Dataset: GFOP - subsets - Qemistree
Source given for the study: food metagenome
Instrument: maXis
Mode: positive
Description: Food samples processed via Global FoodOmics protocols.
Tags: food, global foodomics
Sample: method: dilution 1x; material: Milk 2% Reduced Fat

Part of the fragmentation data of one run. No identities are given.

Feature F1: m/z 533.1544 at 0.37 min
191.0369:36 200.0421:23 263.0581:22 272.0631:36 279.0381:10 281.0682:20 321.0489:11 344.0849:15 353.0909:45 362.0951:100

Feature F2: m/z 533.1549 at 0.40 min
182.0330:10 191.0370:36 200.0424:19 263.0580:21 272.0638:36 281.0688:21 321.0478:11 344.0848:12 353.0895:29 362.0961:100

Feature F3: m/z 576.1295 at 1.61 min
192.0307:31 210.0420:47 218.0095:33 228.0528:31 236.0207:59 254.0329:100 272.0408:32 345.1120:35 397.0700:52 415.0797:90

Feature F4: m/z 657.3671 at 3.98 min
70.0639:3 227.0993:5 344.1419:2 344.1799:18 345.1816:2 491.2522:2 657.3679:100

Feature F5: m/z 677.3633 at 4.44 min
393.2077:5 437.2368:9 674.3610:16 674.8513:22 675.3531:9 677.3635:100

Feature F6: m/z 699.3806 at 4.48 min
133.0834:10 437.2325:7 481.2621:6 644.0153:7 696.3679:26 696.8779:21 697.3723:9 699.3771:100

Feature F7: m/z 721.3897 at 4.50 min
89.0598:5 133.0827:11 349.1846:7 437.2307:5 481.2430:6 525.2841:6 718.3816:36 718.8884:16 719.3905:14 721.3915:100

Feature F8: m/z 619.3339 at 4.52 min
331.9521:10 393.9686:20 413.9774:13 415.9722:15 455.9856:19 475.9921:18 477.9873:44 540.0056:100 541.0110:10 558.0177:37

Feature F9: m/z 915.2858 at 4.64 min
86.0952:10 157.1307:33 183.1476:28 185.1259:31 203.1369:11 211.1435:39 212.1454:9 300.1900:100 301.1911:16 413.2356:9

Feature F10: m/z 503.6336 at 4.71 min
91.0504:6 136.0731:100 137.0787:12 147.0388:6 193.0952:23 221.0876:9 243.1275:6 249.1549:21 253.1635:7 258.1067:6

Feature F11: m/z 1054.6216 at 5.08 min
136.0740:37 227.1744:41 292.1281:41 390.2368:25 421.1715:41 441.3070:36 518.2983:36 647.3422:62 648.3435:29 1054.6212:100

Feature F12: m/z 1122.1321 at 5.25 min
136.0724:63 169.1320:72 185.1626:58 197.1254:74 231.1684:60 310.2112:74 421.1716:60 441.3061:76 730.9540:100 731.4580:68

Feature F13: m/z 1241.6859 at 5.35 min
441.3055:100 730.9540:74 731.4550:57 734.3757:64 807.9098:63 864.4507:78 864.9519:77 1131.0771:60 1131.5753:68 1151.6971:82

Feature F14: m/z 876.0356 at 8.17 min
89.0566:6 133.0828:12 309.2788:80 310.2806:21 481.2612:6 603.5344:8 872.5184:12 873.0242:9 873.5204:6 876.0287:100

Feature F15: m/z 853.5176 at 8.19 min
89.0580:8 133.0832:12 309.2770:87 310.2818:20 393.2085:6 497.2639:6 850.5021:14 851.0058:17 851.5109:9 853.5153:100

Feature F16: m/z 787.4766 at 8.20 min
177.1127:6 184.0707:100 185.0744:6 309.2762:72 310.2816:18 519.2626:12 784.4662:17 784.9724:14 785.5831:5 787.4746:89

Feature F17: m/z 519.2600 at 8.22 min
251.0411:4 307.1094:12 363.1751:9 364.1759:3 419.2307:3 519.2609:100

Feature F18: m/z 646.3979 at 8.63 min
309.2809:33 310.2834:5 646.3980:100

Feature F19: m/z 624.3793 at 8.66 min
477.9906:3 540.0074:11 558.0188:4 622.0312:100 624.3785:7

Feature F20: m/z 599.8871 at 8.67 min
309.2781:100 310.2823:13 311.2799:5 324.2824:6 365.1060:6 567.3034:6 597.1774:8

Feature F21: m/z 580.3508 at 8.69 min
89.0586:1 133.0847:1 135.1150:1 309.2783:25 310.2804:6 577.3394:1 578.3488:1 580.3512:100

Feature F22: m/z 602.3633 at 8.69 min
95.0810:3 309.2768:33 310.2811:6 365.1049:4 602.3619:100

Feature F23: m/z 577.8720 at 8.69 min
133.0854:6 309.2763:100 310.2798:23 435.2185:6 437.2472:4 479.2418:4

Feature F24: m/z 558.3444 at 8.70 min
121.0994:1 135.1174:1 309.2762:22 310.2801:6 311.2864:1 555.8266:1 558.3369:100

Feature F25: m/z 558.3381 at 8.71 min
309.2765:21 310.2816:6 311.2848:2 555.3348:2 558.3369:100

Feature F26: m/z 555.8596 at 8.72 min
99.0439:6 109.0984:6 177.1066:6 309.2760:100 310.2782:13 435.2239:6 553.2844:10

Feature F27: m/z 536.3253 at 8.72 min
309.2769:29 310.2806:6 341.1050:3 365.1041:2 521.2513:1 533.8335:2 536.3232:100

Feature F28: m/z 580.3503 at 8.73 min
309.2775:100 310.2805:24 437.2349:7 580.3508:43

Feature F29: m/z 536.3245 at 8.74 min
89.0585:3 95.0833:4 265.2517:3 309.2767:34 310.2794:9 341.1014:11 342.0975:5 365.1006:5 536.3239:100

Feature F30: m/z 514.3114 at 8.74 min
309.2763:30 310.2761:7 511.3173:2 514.3112:100

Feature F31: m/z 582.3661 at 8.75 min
309.2778:29 310.2793:5 580.3486:6 580.8403:5 582.3651:100

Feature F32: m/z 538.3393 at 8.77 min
109.1012:2 133.0836:2 309.2771:30 310.2796:5 341.0997:4 342.1042:2 365.1016:3 535.2624:2 536.3223:1 538.3403:100

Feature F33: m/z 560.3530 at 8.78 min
309.2770:27 310.2781:10 558.3363:13 558.8414:5 560.3523:100

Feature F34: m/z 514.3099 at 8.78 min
95.0824:7 309.2780:100 310.2787:15 514.3140:8

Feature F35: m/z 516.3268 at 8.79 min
309.2786:38 310.2818:9 311.2816:3 341.1024:2 393.2063:2 513.3157:2 516.3272:100

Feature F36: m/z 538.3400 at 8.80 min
309.2764:20 310.2820:9 341.1012:14 365.1048:10 535.2678:8 536.2730:11 536.3195:11 536.8268:5 538.3403:100

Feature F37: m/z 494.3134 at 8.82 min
135.1153:4 309.2767:31 310.2742:5 494.3153:100

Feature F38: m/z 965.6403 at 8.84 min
133.0871:3 309.2770:12 310.2807:6 829.5408:3 907.5259:2 961.6714:2 962.6064:2 965.6395:100

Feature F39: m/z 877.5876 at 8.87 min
133.0854:1 309.2763:6 310.2794:4 603.5318:1 741.4769:1 873.6324:1 877.5870:100

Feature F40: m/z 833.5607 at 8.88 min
309.2768:3 310.2803:5 311.2839:1 577.5226:1 833.5606:100

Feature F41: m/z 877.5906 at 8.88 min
89.0599:1 309.2791:4 310.2806:5 603.5356:3 874.5578:3 874.6553:1 877.5871:100

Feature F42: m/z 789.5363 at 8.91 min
133.0818:1 184.0706:4 185.0751:1 309.2784:3 310.2812:4 311.2816:1 603.5275:1 605.5519:1 786.5897:1 789.5344:100

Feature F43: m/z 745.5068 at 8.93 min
184.0664:1 308.2928:1 309.2786:1 310.2802:3 311.2858:1 603.5388:1 604.5249:1 745.5081:100

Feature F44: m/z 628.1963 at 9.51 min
223.0614:48 225.0414:18 281.0490:23 285.0072:28 299.0589:46 355.0691:100 356.0685:40 357.0670:20 359.0266:27 371.1013:27

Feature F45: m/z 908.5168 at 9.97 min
303.9835:7 305.9792:100 306.9812:21 307.9789:5 603.5396:5 906.5037:6 908.5095:53

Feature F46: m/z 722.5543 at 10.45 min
494.3438:4 722.5540:100

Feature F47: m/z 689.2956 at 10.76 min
211.2041:6 299.2166:8 327.2542:9 355.2829:9 383.3137:6 405.2979:10 521.3807:100 522.3847:37 547.4714:22 548.4767:13

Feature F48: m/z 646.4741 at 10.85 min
319.2210:41 327.2515:20 445.2938:15 447.3036:11 521.3801:14 557.4153:28 643.4597:12 646.4787:100

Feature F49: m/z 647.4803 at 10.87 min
319.2211:17 320.2277:4 327.2531:4 445.2912:8 557.4215:12 558.4186:6 645.4706:100 647.4814:23

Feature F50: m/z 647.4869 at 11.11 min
293.2064:5 321.2379:17 327.2524:6 355.2832:3 419.2748:3 447.3069:7 559.4323:9 560.4355:5 645.4688:4 647.4856:100

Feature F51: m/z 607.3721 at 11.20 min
80.9468:34 82.9429:17 327.2514:21 549.4114:100 550.4045:28 605.4243:17

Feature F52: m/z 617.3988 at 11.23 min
411.3494:17 455.9885:16 461.3616:16 475.9880:20 477.9836:29 540.0046:62 549.4109:100 550.4174:40 558.0146:28 615.5836:14

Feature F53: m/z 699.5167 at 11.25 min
107.0860:5 293.2046:7 317.2062:4 407.3134:6 419.2736:6 611.4661:8 645.3680:17 646.3704:8 697.5087:5 699.5193:100

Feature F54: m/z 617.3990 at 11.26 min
355.2869:7 393.9731:11 439.3797:7 461.3559:8 475.9846:9 477.9880:12 540.0026:39 549.4142:100 550.4130:42 558.0128:9

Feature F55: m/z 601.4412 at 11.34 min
299.2186:13 321.2056:11 407.3160:6 491.4102:6 492.4130:4 535.4282:4 601.4456:100

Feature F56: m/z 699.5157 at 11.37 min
291.1917:5 293.2000:7 319.2170:6 381.2969:5 417.2511:6 535.4378:15 697.5027:7 699.5159:100

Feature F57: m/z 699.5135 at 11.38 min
291.1898:6 293.2050:5 317.2076:5 319.2198:7 409.3306:4 417.2652:5 535.4307:13 613.4721:4 697.5141:5 699.5198:100

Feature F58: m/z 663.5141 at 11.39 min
279.1969:7 293.2072:10 405.2650:5 419.2762:5 535.4299:10 536.4366:5 551.4670:5 660.5242:9 661.5032:100 663.5164:60

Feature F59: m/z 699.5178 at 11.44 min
291.1906:9 293.2041:3 317.2071:7 319.2214:3 417.2576:3 561.4459:10 562.4551:5 563.4286:3 611.4620:7 699.5187:100

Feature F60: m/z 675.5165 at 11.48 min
263.1585:5 291.1917:5 293.2076:7 321.2403:10 383.3163:8 417.2600:5 503.3668:5 532.4040:4 673.5016:48 675.5184:100

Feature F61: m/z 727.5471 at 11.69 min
319.2216:6 321.2366:7 447.3057:7 611.4608:6 612.4651:5 685.4265:6 725.5314:16 727.5491:100

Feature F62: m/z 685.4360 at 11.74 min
683.5220:1 685.4362:100

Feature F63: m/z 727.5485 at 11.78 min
685.4360:100 686.4400:39 687.4439:10 727.5493:5

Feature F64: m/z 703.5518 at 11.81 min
319.2221:15 320.2271:4 321.2363:5 383.3147:6 445.2921:9 447.3123:4 495.2572:3 613.4789:7 701.5341:100 703.5485:61

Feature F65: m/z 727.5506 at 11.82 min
319.2239:5 685.4379:100 686.4402:39 687.4461:11 727.5499:37

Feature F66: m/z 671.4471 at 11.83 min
321.2046:5 431.3176:5 493.4278:14 494.4302:4 515.4153:5 603.4589:100 604.4648:39 605.4628:10

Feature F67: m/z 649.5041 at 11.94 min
155.0660:9 183.1711:5 299.2160:8 355.2748:7 495.4398:15 496.4444:7 517.4214:15 647.4258:5 647.4793:5 649.5037:100

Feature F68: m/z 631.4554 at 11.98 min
90.9754:6 285.2324:6 563.4658:100 564.4661:52 565.4705:9 629.4739:28

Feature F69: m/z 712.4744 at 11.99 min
309.2760:5 712.4748:100

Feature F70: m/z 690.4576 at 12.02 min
603.4993:6 690.4624:100

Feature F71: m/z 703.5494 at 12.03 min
293.2068:4 321.2385:12 383.3162:5 475.3309:4 531.4046:6 559.4335:4 701.4703:11 701.5334:42 701.9823:11 703.5515:100

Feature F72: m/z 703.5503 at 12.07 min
293.2066:8 321.2386:14 322.2430:3 383.3189:4 411.3572:2 475.3416:7 587.4642:7 588.4692:3 701.5324:8 703.5501:100

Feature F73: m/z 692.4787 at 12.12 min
309.2777:5 689.5363:10 690.4656:7 690.9575:5 692.4755:100

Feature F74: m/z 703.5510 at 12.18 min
321.2385:14 322.2397:3 383.3147:4 411.3482:3 447.3068:7 448.3035:3 449.3212:3 615.4946:7 701.5349:5 703.5495:100

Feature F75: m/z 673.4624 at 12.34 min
355.2873:5 467.4131:6 603.5011:7 605.4760:100 606.4805:43 607.4811:5

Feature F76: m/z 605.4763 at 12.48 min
327.2515:10 349.2363:3 355.2827:8 356.2859:3 377.2649:6 383.3130:6 495.4421:11 496.4415:7 517.4189:5 605.4769:100

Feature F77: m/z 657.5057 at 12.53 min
353.2706:7 355.2830:7 375.2555:5 377.2625:5 409.3286:4 429.2952:4 547.4703:10 569.4589:5 591.4880:5 657.5084:100

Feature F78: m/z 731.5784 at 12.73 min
293.2104:5 321.2383:11 475.3386:8 476.3357:4 503.3759:4 587.4676:4 592.5018:4 729.5679:18 731.5803:100

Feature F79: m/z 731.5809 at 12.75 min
293.2047:6 321.2392:13 453.3550:3 475.3377:6 587.4645:4 592.4955:4 615.4951:4 616.4969:2 729.5709:13 731.5811:100

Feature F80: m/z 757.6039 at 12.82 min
293.2039:7 321.2404:5 322.2401:5 475.3420:8 476.3445:5 618.5170:8 619.4889:7 641.5239:5 755.5749:7 757.5987:100
